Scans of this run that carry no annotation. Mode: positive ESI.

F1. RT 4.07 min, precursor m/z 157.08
74.0969: 37, 75.1003: 3, 98.9755: 2
112.0523: 7, 115.0366: 1, 130.0626: 4
140.0679: 2, 157.0831: 100

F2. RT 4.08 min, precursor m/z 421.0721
62.9824: 4, 78.9562: 3, 80.9483: 4
90.9770: 4, 104.9924: 4, 120.9662: 59
120.9871: 3, 132.9660: 13, 144.9869: 62
150.9765: 10, 156.9869: 16, 180.9780: 3
180.9869: 5, 186.9975: 3, 205.0079: 28
223.0184: 34, 241.0288: 100, 242.0322: 5

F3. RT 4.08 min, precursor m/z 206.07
67.0160: 4, 80.9482: 3, 85.0288: 5
86.0321: 4, 86.0968: 65, 87.1002: 3
104.9924: 6, 126.0887: 8, 146.9718: 100
149.0230: 3, 164.9295: 3, 206.0706: 69

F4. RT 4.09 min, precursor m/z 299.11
80.9484: 2, 104.9925: 5, 118.9714: 1
144.9869: 6, 156.9870: 1, 180.9040: 1
199.0357: 2, 205.0080: 3, 208.0410: 1
209.0490: 1, 211.0573: 12, 212.0605: 1
223.0185: 3, 225.0729: 5, 227.0630: 1
241.0290: 10, 271.0782: 7, 299.1093: 100

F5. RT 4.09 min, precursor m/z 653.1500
96.9222: 4, 98.9192: 2, 104.9926: 100
112.8958: 2, 116.9924: 7, 126.9743: 2
164.9298: 2, 172.9796: 47, 184.9796: 3
186.9117: 5, 186.9951: 5, 202.8855: 4
203.0524: 11, 205.0679: 2, 222.0195: 2
225.0342: 3, 244.8702: 4, 246.8673: 6

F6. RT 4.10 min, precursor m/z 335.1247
91.0546: 5, 96.9221: 6, 112.8958: 6
114.8931: 13, 140.0679: 11, 155.0536: 4
156.0418: 13, 164.9297: 3, 173.0417: 6
191.0384: 8, 196.9520: 5, 198.8757: 3
200.0438: 10, 203.0522: 21, 206.0453: 3
214.9622: 3, 289.0200: 7, 335.1240: 100

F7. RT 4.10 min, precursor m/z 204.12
60.0451: 5, 60.0815: 15, 85.0288: 100
86.0322: 3, 144.1015: 4, 145.0493: 12
149.0231: 3, 185.0415: 4, 186.9116: 6
204.1227: 56

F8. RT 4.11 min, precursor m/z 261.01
80.9483: 100, 104.9925: 1, 140.0678: 1
158.9961: 1, 170.0332: 1, 191.0384: 2
200.0438: 1, 201.0366: 1, 201.0929: 1
202.8850: 2, 203.0521: 5, 219.0470: 12
220.0505: 1

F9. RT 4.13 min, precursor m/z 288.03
69.0705: 2, 104.1072: 2, 106.9507: 3
107.9669: 100, 111.1169: 1, 120.9662: 24
121.9694: 1, 122.9643: 3, 132.9660: 4
150.9765: 2, 164.9297: 1, 182.9628: 1
186.9115: 2, 203.0522: 55, 204.0556: 3
219.0260: 1, 270.0817: 1

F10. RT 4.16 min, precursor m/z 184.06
57.0342: 1, 60.0814: 1, 61.0291: 2
69.0341: 18, 70.0374: 1, 71.0497: 1
81.0339: 1, 83.0496: 4, 85.0288: 3
86.0968: 3, 87.0444: 2, 99.0443: 3
104.1071: 77, 105.1105: 3, 111.0441: 3
129.0544: 2, 147.0647: 2, 184.0634: 100

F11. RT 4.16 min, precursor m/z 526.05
80.9483: 100, 107.9669: 5, 112.8957: 2
139.9146: 1, 142.9477: 2, 164.9202: 2
164.9296: 11, 165.9250: 13, 180.9036: 1
196.8775: 2, 203.0521: 79, 204.0555: 4
206.0453: 1, 222.0191: 2, 241.0287: 2
245.0737: 3, 407.1264: 4

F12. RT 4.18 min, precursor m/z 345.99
69.0341: 1, 80.9483: 100, 107.9670: 6
112.0997: 1, 142.9478: 3, 158.9962: 1
164.9297: 4, 165.9252: 3, 185.0417: 1
191.0222: 2, 196.8778: 1, 203.0522: 45
204.0555: 2, 228.0475: 2, 245.0739: 13
261.0473: 2

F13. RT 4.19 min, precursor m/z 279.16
57.0706: 6, 85.0288: 6, 96.9220: 6
97.0286: 2, 98.9191: 14, 98.9844: 11
104.1071: 2, 118.0862: 3, 127.0388: 2
149.0229: 100, 150.0262: 7, 158.0524: 2
180.9034: 2, 216.1224: 3, 221.0179: 4
222.0190: 2, 244.1173: 3, 262.1277: 5

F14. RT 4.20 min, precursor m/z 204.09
60.0451: 10, 60.0814: 18, 69.0341: 1
85.0288: 100, 86.0321: 3, 96.0446: 2
97.0286: 2, 99.0442: 2, 117.0546: 1
126.0548: 2, 127.0388: 1, 144.0652: 2
144.1015: 4, 145.0492: 13, 149.0230: 3

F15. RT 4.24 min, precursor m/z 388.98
107.9668: 2, 112.8957: 2, 123.9406: 100
146.9718: 4, 164.9295: 2, 180.9034: 3
184.0634: 2, 203.0521: 10, 205.0676: 6
206.0452: 67, 206.0706: 3, 207.0491: 4
208.0409: 12, 208.0497: 2, 209.0527: 6
245.0738: 8, 288.0924: 2, 304.0660: 2

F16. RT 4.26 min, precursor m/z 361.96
69.0341: 3, 85.0288: 9, 96.9220: 100
97.0286: 2, 107.9669: 7, 123.9406: 5
127.0387: 3, 140.0678: 13, 144.9868: 5
164.9296: 22, 180.9033: 5, 185.0569: 3
203.0521: 6, 206.0451: 2, 223.0183: 2
228.0472: 4, 241.0287: 8, 245.0737: 2

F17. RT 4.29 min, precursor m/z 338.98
61.0403: 6, 142.9479: 3, 144.9869: 21
156.9868: 6, 158.9217: 100, 159.0275: 4
159.0624: 7, 174.9911: 2, 176.0655: 3
183.9525: 3, 191.0384: 3, 200.0437: 5
203.0521: 8, 205.0079: 10, 206.0453: 3
219.0468: 2, 223.0184: 12, 241.0289: 28

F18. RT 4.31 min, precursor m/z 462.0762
98.9756: 12, 112.8958: 5, 139.9144: 8
144.9868: 4, 158.9961: 100, 170.9960: 15
177.0066: 14, 180.9035: 11, 196.8771: 4
206.0452: 6, 219.0171: 11, 222.0190: 5
241.0288: 7, 245.0739: 9, 282.0125: 67
283.0161: 5, 300.0230: 12, 365.1040: 4

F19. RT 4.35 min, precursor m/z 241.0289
61.0403: 13, 62.9824: 20, 69.0705: 6
85.0288: 6, 104.9925: 17, 120.9871: 13
142.9478: 6, 144.9869: 100, 155.0278: 8
156.9869: 23, 158.9962: 9, 161.0278: 9
170.0331: 8, 191.0383: 19, 200.0437: 16
205.0079: 19, 223.0184: 18, 241.0289: 14

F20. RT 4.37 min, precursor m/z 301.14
80.9482: 14, 85.0287: 3, 98.9843: 4
104.1071: 4, 118.0862: 10, 158.9960: 4
180.9033: 7, 182.0782: 3, 184.0630: 3
198.9847: 5, 203.0519: 100, 204.0554: 7
216.9478: 4, 269.0435: 27, 270.0467: 5
283.0591: 5, 283.1682: 4, 301.1400: 14

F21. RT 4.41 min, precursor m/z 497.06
136.9312: 4, 180.9035: 16, 196.8775: 5
196.9518: 100, 198.9849: 5, 203.0522: 11
206.0454: 11, 214.9623: 49, 219.0471: 20
222.0190: 4, 226.9622: 10, 240.9955: 4
241.0291: 5, 256.9727: 68, 257.0016: 6
274.9833: 13, 282.8516: 4, 316.9940: 40

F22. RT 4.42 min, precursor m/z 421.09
62.9824: 3, 104.9925: 3, 120.9871: 4
124.9373: 4, 140.0678: 3, 142.9477: 69
144.9868: 60, 149.0229: 6, 150.0263: 3
156.9868: 15, 157.0831: 2, 180.9034: 2
203.0520: 6, 205.0078: 27, 206.0113: 2
223.0182: 35, 241.0287: 100, 242.0320: 7

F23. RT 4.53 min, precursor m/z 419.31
57.0706: 16, 71.0861: 37, 85.1016: 20
132.9870: 4, 140.0679: 4, 142.9476: 6
143.0187: 5, 149.0231: 100, 150.0265: 6
198.1232: 15, 200.9739: 6, 203.0392: 6
203.0520: 4, 206.0457: 5, 236.9977: 6
239.0156: 11, 240.1337: 35, 241.1378: 4

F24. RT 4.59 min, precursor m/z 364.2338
70.0657: 16, 88.0761: 2, 112.0870: 3
140.0815: 100, 141.0846: 6, 142.9476: 2
158.0921: 3, 158.9961: 9, 185.0417: 5
203.0522: 14, 242.1278: 2, 245.0738: 6
246.1119: 3, 263.1384: 2, 282.0127: 4
288.1337: 4, 305.1599: 21, 306.1635: 4

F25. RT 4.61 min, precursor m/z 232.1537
60.0814: 9, 69.0341: 2, 84.0448: 2
85.0288: 100, 86.0321: 3, 95.0858: 2
114.0550: 2, 130.0495: 2, 140.0703: 3
142.0495: 2, 143.0185: 2, 144.1016: 3
168.0651: 3, 173.0804: 18, 191.0384: 2
191.1062: 2, 214.1431: 8, 232.1537: 48

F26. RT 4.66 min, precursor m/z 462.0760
98.9756: 13, 116.9859: 3, 140.0815: 19
158.9961: 100, 159.9992: 3, 164.9299: 2
170.9960: 10, 177.0066: 15, 181.0491: 3
189.0067: 3, 219.0170: 11, 221.9918: 3
237.0276: 3, 245.0735: 3, 282.0125: 64
283.0161: 3, 300.0231: 12, 305.1598: 21

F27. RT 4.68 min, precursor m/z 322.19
98.9755: 15, 116.9859: 6, 124.9373: 11
142.9477: 100, 149.0229: 3, 157.0492: 4
158.9960: 93, 170.9960: 13, 177.0066: 13
189.0068: 3, 201.0238: 4, 203.0519: 3
219.0170: 5, 221.9914: 3, 237.0273: 3
264.0021: 2, 282.0124: 25, 300.0228: 5

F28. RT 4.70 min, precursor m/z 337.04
60.0815: 2, 72.0814: 4, 98.9755: 2
156.9805: 21, 157.0103: 2, 158.9962: 10
174.9911: 41, 178.9625: 2, 193.0015: 8
196.9728: 3, 198.9909: 2, 203.0522: 8
217.0015: 100, 218.0049: 6, 222.0523: 3
235.0120: 10, 258.1566: 5, 277.0225: 2

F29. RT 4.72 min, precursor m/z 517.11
70.0658: 5, 86.0969: 1, 156.9805: 10
158.9962: 8, 174.9911: 9, 193.0017: 2
217.0016: 100, 218.0047: 5, 219.0172: 2
229.0014: 2, 235.0121: 10, 240.9952: 2
247.0119: 3, 277.0227: 16, 278.0264: 1
280.2013: 2, 337.0428: 6, 432.1713: 2

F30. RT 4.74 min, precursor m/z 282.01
60.0815: 13, 107.0493: 5, 134.0598: 13
176.0702: 7, 235.1435: 100, 236.1470: 20

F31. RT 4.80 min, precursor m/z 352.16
72.0813: 100, 86.0968: 13, 89.1077: 26
149.9949: 5, 168.0054: 20, 174.9910: 7
185.1645: 12, 202.1909: 64, 203.1944: 6
220.1188: 9, 232.9963: 6, 236.0678: 79
237.0712: 8, 249.0686: 4, 257.1528: 4
275.2002: 6, 335.1357: 11, 352.1620: 35

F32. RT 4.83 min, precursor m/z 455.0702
70.0657: 1, 156.9804: 9, 158.9961: 3
174.9910: 10, 193.0014: 2, 217.0014: 100
218.0048: 5, 229.0012: 1, 235.0119: 10
247.0121: 2, 277.0224: 12, 337.0426: 3

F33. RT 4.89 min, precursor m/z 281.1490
60.0815: 2, 107.0492: 1, 134.0598: 2
149.0230: 1, 150.0263: 1, 176.0701: 1
235.1434: 18, 236.1472: 2, 281.1487: 100

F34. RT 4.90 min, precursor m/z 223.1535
59.0498: 45, 60.0451: 2, 60.0532: 1
61.0403: 10, 85.0288: 2, 89.0601: 3
90.0554: 1, 97.0286: 2, 103.0755: 47
104.0788: 2, 144.0652: 3, 149.0230: 100
150.0263: 7, 154.0345: 1, 177.0542: 12
178.0858: 2, 182.0293: 5, 200.0399: 3

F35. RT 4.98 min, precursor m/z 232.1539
60.0815: 10, 72.0813: 2, 85.0288: 100
86.0322: 3, 144.1016: 2, 170.1171: 1
173.0805: 17, 174.0838: 1, 232.1538: 43

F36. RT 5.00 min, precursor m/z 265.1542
60.0814: 1, 72.0812: 1, 101.9500: 1
120.0806: 2, 132.0804: 1, 142.9761: 1
160.9865: 1, 219.1485: 19, 220.1173: 1
220.1520: 2, 265.1537: 100

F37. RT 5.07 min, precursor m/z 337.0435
60.0814: 3, 154.9412: 5, 156.9804: 32
158.9961: 10, 172.9518: 4, 174.9909: 60
178.9622: 13, 193.0015: 11, 196.9728: 25
214.9832: 6, 217.0014: 100, 218.0048: 7
235.0119: 9, 236.9467: 3, 254.9571: 13
257.1525: 3, 258.1563: 10, 272.9685: 5

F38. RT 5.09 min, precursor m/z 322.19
98.9756: 17, 116.9859: 6, 142.9477: 15
149.0230: 4, 157.0492: 7, 158.9961: 100
170.9960: 22, 174.9909: 3, 177.0066: 13
182.9961: 3, 189.0066: 4, 201.0238: 4
219.0171: 8, 221.9916: 3, 237.0273: 4
264.0021: 3, 282.0125: 31, 300.0230: 7

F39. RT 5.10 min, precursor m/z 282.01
60.0815: 12, 89.0601: 4, 98.9755: 5
107.0492: 4, 134.0598: 13, 149.0230: 3
150.0264: 4, 151.0277: 3, 154.9414: 4
158.9961: 9, 172.9518: 4, 174.9910: 3
176.0704: 7, 235.1435: 100, 236.1471: 15

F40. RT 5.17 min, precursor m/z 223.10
59.0498: 94, 60.0531: 2, 61.0403: 2
89.0600: 4, 103.0755: 100, 104.0788: 3
147.1013: 2, 149.0230: 65, 150.0263: 4
177.0542: 9, 182.0293: 2

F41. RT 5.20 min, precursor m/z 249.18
59.0499: 2, 79.0547: 3, 118.0777: 19
133.0645: 3, 133.1009: 4, 150.0672: 13
160.1243: 9, 161.0957: 100, 162.0989: 11
166.9427: 3, 176.1192: 10, 179.9902: 3
184.9691: 8, 189.0904: 4, 203.1061: 5
231.1010: 8, 231.1377: 2, 232.1536: 2

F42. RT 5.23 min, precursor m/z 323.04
98.9756: 21, 116.9859: 8, 142.9477: 10
149.0230: 11, 157.0492: 6, 158.9961: 100
159.9994: 4, 170.9960: 26, 177.0065: 15
182.9961: 3, 189.0065: 6, 201.0065: 2
219.0170: 7, 221.9915: 4, 237.0275: 5
264.0021: 3, 282.0125: 34, 300.0228: 8

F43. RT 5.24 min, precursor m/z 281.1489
57.0706: 2, 60.0815: 2, 81.0703: 1
98.9755: 1, 134.0597: 2, 136.9309: 1
149.0230: 12, 150.0263: 13, 151.0279: 1
154.9413: 2, 158.9961: 3, 172.9518: 2
174.9909: 1, 176.0703: 1, 177.9572: 1
235.1435: 17, 236.1470: 2, 281.1488: 100

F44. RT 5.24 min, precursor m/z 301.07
70.0657: 4, 95.0858: 4, 119.0491: 9
149.0592: 5, 156.9805: 36, 158.9961: 12
174.9910: 76, 193.0014: 15, 198.9847: 6
203.0521: 8, 220.0490: 5, 236.9402: 6
269.0436: 100, 270.0470: 14, 283.0593: 41
283.1679: 3, 284.0624: 6, 301.0698: 30

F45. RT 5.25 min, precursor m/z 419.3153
57.0706: 19, 69.0705: 1, 71.0861: 39
72.9449: 1, 85.1015: 17, 108.0444: 4
113.9756: 1, 149.0229: 100, 150.0261: 5
180.9742: 1, 194.0807: 1, 195.0283: 1
198.9850: 5, 240.9952: 5, 291.7814: 1

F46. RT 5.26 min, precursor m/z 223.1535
59.0498: 96, 60.0531: 2, 61.0403: 2
89.0600: 4, 93.0702: 1, 103.0755: 100
104.0788: 4, 147.1012: 2, 149.0230: 87
150.0263: 6, 177.0542: 11, 178.0576: 1
182.0293: 1

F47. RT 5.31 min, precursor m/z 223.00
59.0498: 92, 60.0532: 1, 61.0403: 3
89.0601: 4, 93.0702: 1, 103.0755: 97
104.0789: 2, 147.1012: 2, 149.0230: 100
150.0263: 5, 177.0542: 13, 182.0293: 1

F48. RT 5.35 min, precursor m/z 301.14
95.0857: 5, 119.0490: 5, 149.0595: 7
156.9804: 21, 158.9961: 5, 174.9910: 50
180.9741: 3, 193.0015: 12, 198.9847: 6
203.0520: 8, 220.0488: 6, 236.9404: 5
269.0437: 100, 270.0470: 15, 283.0593: 50
283.1685: 6, 284.0624: 9, 301.1401: 10

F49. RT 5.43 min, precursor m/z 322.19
98.9756: 17, 116.9859: 7, 142.9477: 9
143.0013: 2, 149.0230: 4, 157.0492: 5
158.9961: 100, 170.9960: 24, 177.0067: 12
182.9962: 3, 189.0066: 4, 201.0067: 2
219.0171: 9, 221.9917: 4, 237.0275: 5
264.0022: 3, 282.0125: 35, 300.0230: 7

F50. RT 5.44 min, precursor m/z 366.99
81.0703: 2, 88.0760: 17, 95.0858: 2
101.9501: 4, 119.9604: 5, 137.9705: 4
142.9762: 2, 149.0229: 2, 151.0750: 2
183.9526: 15, 201.9629: 3, 203.0521: 100
204.0553: 6, 257.9168: 2, 283.8975: 2
301.9080: 5, 319.9184: 4, 327.0769: 10

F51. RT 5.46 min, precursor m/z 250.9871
59.0498: 18, 81.0703: 3, 95.0858: 4
120.0569: 29, 149.0230: 100, 150.0263: 4
152.0464: 18, 161.0957: 8, 162.0986: 12
163.0749: 7, 177.0542: 9, 187.9162: 4
219.0281: 6, 223.1113: 4, 223.9763: 17
233.1896: 3, 241.9868: 79, 250.9871: 29

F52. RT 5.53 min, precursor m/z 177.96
59.0499: 4, 69.0341: 2, 73.0290: 3
85.0288: 3, 101.9501: 18, 105.0337: 2
115.0391: 3, 119.9604: 19, 121.0284: 1
128.9506: 3, 131.0853: 2, 137.9707: 10
142.9762: 9, 149.0231: 100, 150.0264: 12
159.0801: 2, 160.9866: 5, 161.0958: 2

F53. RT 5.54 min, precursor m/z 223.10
59.0499: 32, 61.0403: 2, 89.0601: 1
93.0703: 1, 103.0756: 34, 104.0790: 1
149.0231: 100, 150.0264: 7, 177.0543: 14
178.0576: 1

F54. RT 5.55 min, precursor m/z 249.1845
79.0547: 3, 118.0778: 22, 129.0032: 2
133.0646: 3, 133.1011: 4, 150.0673: 13
160.1244: 11, 161.0958: 100, 162.0991: 10
176.1193: 8, 179.9903: 3, 184.9693: 11
189.0242: 2, 189.0907: 3, 202.9798: 3
203.1063: 4, 231.1011: 6, 249.1842: 4

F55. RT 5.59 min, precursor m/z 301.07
98.9756: 8, 156.9804: 18, 158.9961: 34
170.9962: 7, 174.9910: 33, 180.9742: 7
193.0017: 7, 198.9848: 12, 203.0521: 13
220.0489: 6, 236.9404: 9, 269.0437: 100
270.0471: 15, 282.0126: 6, 283.0593: 51
283.1685: 6, 284.0626: 7, 301.0701: 37

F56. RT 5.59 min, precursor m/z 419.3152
57.0706: 16, 71.0861: 34, 85.1016: 19
149.0230: 100, 150.0263: 5, 194.0807: 1
198.9846: 2, 203.0522: 2, 240.9957: 3
263.0433: 3

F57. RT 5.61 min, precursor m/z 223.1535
59.0498: 26, 61.0403: 2, 89.0600: 1
93.0701: 1, 103.0755: 26, 104.0788: 1
149.0229: 100, 150.0262: 7, 177.0541: 13
178.0575: 1

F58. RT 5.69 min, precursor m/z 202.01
81.0704: 2, 95.0859: 2, 101.9501: 82
105.0184: 2, 114.9564: 2, 115.0391: 4
119.0856: 2, 119.9604: 100, 129.0181: 3
133.0494: 5, 137.9708: 60, 142.9762: 68
155.9812: 4, 157.0493: 7, 160.9867: 40
178.9972: 3, 179.9903: 6, 184.0965: 3

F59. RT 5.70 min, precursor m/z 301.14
98.9755: 4, 156.9803: 8, 158.9962: 15
159.9995: 5, 170.9961: 4, 174.9911: 18
180.9743: 10, 198.9848: 15, 203.0521: 8
220.0491: 4, 236.9407: 9, 254.9515: 7
269.0438: 100, 270.0471: 14, 283.0594: 41
283.1685: 4, 284.0624: 7, 301.1404: 17

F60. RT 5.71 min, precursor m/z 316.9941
86.0605: 14, 136.9308: 14, 151.0750: 10
154.9413: 47, 158.9962: 10, 172.9519: 40
174.9911: 19, 176.9232: 13, 196.9518: 100
214.9623: 52, 215.1063: 28, 234.8976: 19
234.9076: 24, 252.9079: 21, 252.9180: 47
270.9306: 8, 284.0632: 12, 285.0387: 29

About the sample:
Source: Aspergillus wentii
Mass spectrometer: Q Exactive
Study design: Fungal artificial chromosome mass spectrometry (FAC-MS) study in which Aspergillus species extracts are used to detect metabolites from heterologously expressed biosynthetic gene clusters. Runs cover A. aculeatus, A. terreus and A. wentii, four each.
Data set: FAC-MS A terreus
